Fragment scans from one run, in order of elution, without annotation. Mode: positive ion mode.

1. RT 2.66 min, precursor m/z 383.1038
Strong [> 33 %]: 383.104 | Medium [8–33 %]: 148.097, 84.081, 191.071, 219.065 | Weak [≤ 8 %]: 155.070, 318.145, 234.276, 325.114, 70.065, 209.175, 99.079, 162.094, 69.008, 173.115, 205.034, 59.943

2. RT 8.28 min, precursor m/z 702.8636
Strong [> 33 %]: 226.952, 158.964, 90.977 | Medium [8–33 %]: 362.927 | Weak [≤ 8 %]: 674.304, 446.497, 184.074, 179.911, 243.815, 297.766, 92.926

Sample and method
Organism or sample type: Homo sapiens
Instrument: Q Exactive
Preparation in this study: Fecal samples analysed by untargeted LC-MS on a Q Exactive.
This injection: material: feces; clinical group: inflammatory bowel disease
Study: IBD Stool Samples Metabolomics
Repository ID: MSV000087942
